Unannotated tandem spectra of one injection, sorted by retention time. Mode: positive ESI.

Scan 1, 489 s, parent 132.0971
132.1008/1000  119.9557/188  118.9668/599  86.0947/491

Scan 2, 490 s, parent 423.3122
400.2342/434  396.2366/530  395.2346/1000  382.2425/530  377.2226/530  361.2127/333  315.1494/524  310.1614/107
302.8300/405  267.8930/161  257.0821/369  241.0736/345  215.8222/643  201.1608/500  191.0009/423  189.0300/625
189.0076/375  184.8882/446  170.9954/316  153.0488/565  144.0578/262  115.0770/536  107.9826/95

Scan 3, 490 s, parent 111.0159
109.0215/849  100.9521/787  100.0097/1000  98.9568/466  98.0042/548  97.0098/849  91.0547/445

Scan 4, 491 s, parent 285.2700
285.2733/1000  273.9076/296  201.7593/201

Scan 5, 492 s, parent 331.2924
329.2824/412  329.2461/961  329.1892/265  327.9030/716  314.2929/578  313.2957/284  285.1534/530  284.8378/892
279.2689/177  262.8270/363  253.2288/490  251.2722/726  236.9844/755  162.9164/990  131.0846/1000  128.0931/627
117.0739/784

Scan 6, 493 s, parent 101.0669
101.0697/1000

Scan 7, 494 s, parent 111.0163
108.5166/663  100.5090/688  100.3386/99  100.3143/62  99.5110/1000  98.4982/455

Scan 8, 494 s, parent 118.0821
118.1193/272  118.0858/1000  118.0625/160  117.1582/31

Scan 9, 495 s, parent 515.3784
450.8136/64  389.2885/39  373.2862/64  372.3423/72  372.2845/335  371.2774/1000  273.1737/68  247.0881/66
209.1302/71  189.0673/38  127.1111/112

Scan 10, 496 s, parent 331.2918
315.2259/340  315.1291/376  313.2901/1000  309.8743/91  295.2760/261  285.8112/194  284.8219/265  272.2502/348
163.9033/233  162.9088/237  159.1241/364  147.1208/166  147.0867/403  113.0282/455  97.0965/277

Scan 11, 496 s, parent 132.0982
117.9575/384  115.9633/417  86.0943/1000

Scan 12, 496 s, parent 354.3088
350.3080/562  349.3161/694  333.3029/376  331.2981/1000  319.2098/360  314.3022/318  288.1476/376  278.9678/45
243.1421/99  226.9475/331  148.9444/203  131.0840/277  115.0547/409  80.9465/401

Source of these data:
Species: Homo sapiens
Acquired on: maXis
Preparation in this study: Skin swabbed with moist swab (50% ethanol), extracted in ethanol-water 1:1, internal standards sulfadimethoxine and sulfachloropyridazine; reverse phase C18, ESI positive, maXis QTOF.
Clinical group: healthy
Method: C18 reverse phase, ESI positive, maXis
Extract: ethanol-water 1:1
Material: facial skin swab
Project: Shiseido skin samples
Keywords: skin, beauty products
